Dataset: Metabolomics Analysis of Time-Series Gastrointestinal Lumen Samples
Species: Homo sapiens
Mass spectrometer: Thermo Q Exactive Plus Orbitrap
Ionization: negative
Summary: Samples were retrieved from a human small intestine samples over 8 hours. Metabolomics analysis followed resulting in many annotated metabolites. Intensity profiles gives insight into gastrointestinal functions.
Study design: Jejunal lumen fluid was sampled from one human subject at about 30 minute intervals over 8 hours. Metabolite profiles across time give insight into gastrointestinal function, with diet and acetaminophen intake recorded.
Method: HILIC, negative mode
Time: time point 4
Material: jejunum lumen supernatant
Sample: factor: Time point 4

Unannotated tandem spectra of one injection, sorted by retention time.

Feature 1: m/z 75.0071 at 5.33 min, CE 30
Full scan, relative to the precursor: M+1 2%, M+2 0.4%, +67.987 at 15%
# M/Z | INTENSITY
52.611 | 6
56.701 | 7
61.563 | 7
66.495 | 6
66.722 | 7
75.007 | 100

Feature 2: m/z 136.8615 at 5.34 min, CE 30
# M/Z | INTENSITY
89.931 | 2
92.960 | 2
136.861 | 100

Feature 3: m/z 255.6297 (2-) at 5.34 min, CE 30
# M/Z | INTENSITY
74.023 | 73
96.958 | 13
219.845 | 4
255.629 | 100
437.235 | 40
438.238 | 7

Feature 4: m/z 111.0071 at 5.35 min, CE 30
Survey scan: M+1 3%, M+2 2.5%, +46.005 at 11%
# M/Z | INTENSITY
55.018 | 14
69.917 | 12
70.934 | 14
83.012 | 100
111.007 | 18

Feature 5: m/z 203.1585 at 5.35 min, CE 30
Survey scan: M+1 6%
# M/Z | INTENSITY
50.713 | 97
51.550 | 88
53.515 | 84
54.926 | 76
55.531 | 87
69.552 | 96
89.743 | 85
98.450 | 100

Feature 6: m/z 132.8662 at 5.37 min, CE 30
# M/Z | INTENSITY
61.756 | 1
67.948 | 1
98.084 | 1
116.268 | 1
132.866 | 100

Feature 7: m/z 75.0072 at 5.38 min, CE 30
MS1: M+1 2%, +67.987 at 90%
# M/Z | INTENSITY
59.322 | 11
59.695 | 11
75.007 | 100

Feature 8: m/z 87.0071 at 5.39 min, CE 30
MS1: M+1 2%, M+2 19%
# M/Z | INTENSITY
72.592 | 40
87.007 | 100

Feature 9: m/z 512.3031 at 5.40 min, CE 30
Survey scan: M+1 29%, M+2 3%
# M/Z | INTENSITY
56.922 | 4
56.925 | 1
74.023 | 3
96.959 | 3
128.073 | 1
432.310 | 12
512.305 | 100

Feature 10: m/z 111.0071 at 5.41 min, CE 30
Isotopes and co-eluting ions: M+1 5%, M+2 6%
# M/Z | INTENSITY
53.815 | 17
55.018 | 19
83.012 | 100
87.620 | 17

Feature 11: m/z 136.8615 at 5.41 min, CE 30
# M/Z | INTENSITY
84.744 | 2
98.710 | 2
112.039 | 2
136.861 | 100

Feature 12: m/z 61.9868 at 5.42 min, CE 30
# M/Z | INTENSITY
61.987 | 100

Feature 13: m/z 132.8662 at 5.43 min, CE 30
# M/Z | INTENSITY
89.932 | 1
132.866 | 100

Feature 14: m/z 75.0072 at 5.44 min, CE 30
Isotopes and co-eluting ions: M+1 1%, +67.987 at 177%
# M/Z | INTENSITY
55.166 | 14
70.722 | 15
75.007 | 100

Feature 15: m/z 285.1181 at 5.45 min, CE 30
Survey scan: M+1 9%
# M/Z | INTENSITY
53.159 | 5
67.686 | 5
72.502 | 5
89.023 | 100
106.999 | 6

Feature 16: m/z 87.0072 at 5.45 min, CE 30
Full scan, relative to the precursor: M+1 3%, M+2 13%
# M/Z | INTENSITY
59.908 | 18
77.025 | 21
80.310 | 19
87.007 | 100

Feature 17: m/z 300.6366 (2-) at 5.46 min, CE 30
# M/Z | INTENSITY
58.838 | 1
75.157 | 1
96.958 | 2
157.996 | 1
193.745 | 1
236.323 | 1
285.613 | 1
300.637 | 100
384.024 | 1
421.779 | 1
504.317 | 1

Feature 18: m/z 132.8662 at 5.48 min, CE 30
# M/Z | INTENSITY
67.989 | 1
132.866 | 100

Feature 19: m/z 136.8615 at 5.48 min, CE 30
# M/Z | INTENSITY
53.032 | 2
101.073 | 2
136.861 | 100

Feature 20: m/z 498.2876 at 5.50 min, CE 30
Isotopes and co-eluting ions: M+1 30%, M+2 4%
# M/Z | INTENSITY
498.113 | 1
498.288 | 100
498.461 | 1
498.510 | 1

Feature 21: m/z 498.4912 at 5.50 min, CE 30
# M/Z | INTENSITY
498.114 | 1
498.288 | 100
498.460 | 1
498.512 | 1

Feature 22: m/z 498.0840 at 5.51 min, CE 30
# M/Z | INTENSITY
498.113 | 1
498.288 | 100
498.456 | 1
498.513 | 1

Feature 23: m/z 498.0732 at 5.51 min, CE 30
# M/Z | INTENSITY
55.364 | 100
55.368 | 41

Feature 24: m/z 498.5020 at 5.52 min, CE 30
# M/Z | INTENSITY
498.066 | 1
498.113 | 1
498.288 | 100
498.425 | 1
498.460 | 1

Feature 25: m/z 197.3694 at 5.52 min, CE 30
# M/Z | INTENSITY
70.240 | 99
72.425 | 94
83.704 | 100
94.784 | 93
96.907 | 94
100.144 | 95
132.095 | 91
142.371 | 91

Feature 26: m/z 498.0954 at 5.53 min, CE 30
# M/Z | INTENSITY
498.112 | 1
498.288 | 100
498.424 | 1
498.458 | 1

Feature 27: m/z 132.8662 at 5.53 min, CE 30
# M/Z | INTENSITY
54.480 | 2
78.486 | 2
95.282 | 2
97.883 | 2
132.866 | 100

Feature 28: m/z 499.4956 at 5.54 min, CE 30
# M/Z | INTENSITY
124.830 | 100

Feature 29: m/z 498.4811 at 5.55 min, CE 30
# M/Z | INTENSITY
55.364 | 100
55.368 | 39
124.568 | 40

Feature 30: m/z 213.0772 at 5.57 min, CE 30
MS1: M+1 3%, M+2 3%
# M/Z | INTENSITY
63.961 | 3
64.969 | 12
93.052 | 1
103.879 | 1
142.004 | 2
147.100 | 5
149.115 | 8
197.991 | 1
213.077 | 100

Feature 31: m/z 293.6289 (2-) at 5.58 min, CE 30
# M/Z | INTENSITY
73.405 | 1
96.958 | 3
199.576 | 1
293.629 | 100
304.216 | 1
321.625 | 1
490.299 | 1

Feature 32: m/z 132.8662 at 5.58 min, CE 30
# M/Z | INTENSITY
91.385 | 1
132.866 | 100

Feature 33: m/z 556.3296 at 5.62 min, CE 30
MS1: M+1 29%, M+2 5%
# M/Z | INTENSITY
139.079 | 1
139.090 | 1
158.812 | 1
197.080 | 5
304.205 | 1
484.413 | 1
505.288 | 1
556.329 | 100

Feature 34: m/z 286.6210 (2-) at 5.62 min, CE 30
# M/Z | INTENSITY
52.323 | 1
68.622 | 1
96.959 | 10
139.704 | 1
199.600 | 4
205.602 | 1
213.257 | 1
286.621 | 100
476.281 | 6

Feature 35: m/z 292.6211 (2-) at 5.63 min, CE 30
# M/Z | INTENSITY
55.996 | 1
71.276 | 1
73.154 | 1
75.362 | 1
79.956 | 1
85.224 | 1
92.754 | 1
95.951 | 1
96.958 | 5
109.148 | 1
138.685 | 1
140.591 | 1
292.621 | 100
408.675 | 1
488.283 | 2

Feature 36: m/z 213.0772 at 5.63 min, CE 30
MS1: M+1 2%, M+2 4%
# M/Z | INTENSITY
54.025 | 1
63.961 | 2
64.969 | 13
142.003 | 2
147.099 | 4
149.115 | 8
197.990 | 2
213.077 | 100

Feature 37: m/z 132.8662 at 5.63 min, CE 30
# M/Z | INTENSITY
51.164 | 2
54.268 | 1
75.508 | 2
82.355 | 1
83.711 | 1
132.866 | 100

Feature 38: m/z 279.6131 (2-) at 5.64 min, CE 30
# M/Z | INTENSITY
96.958 | 37
279.613 | 100
462.267 | 18

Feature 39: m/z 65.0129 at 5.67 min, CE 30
# M/Z | INTENSITY
54.794 | 1
65.013 | 100

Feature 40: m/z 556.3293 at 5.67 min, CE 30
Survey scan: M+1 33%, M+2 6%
# M/Z | INTENSITY
139.078 | 1
139.091 | 1
197.075 | 3
556.329 | 100
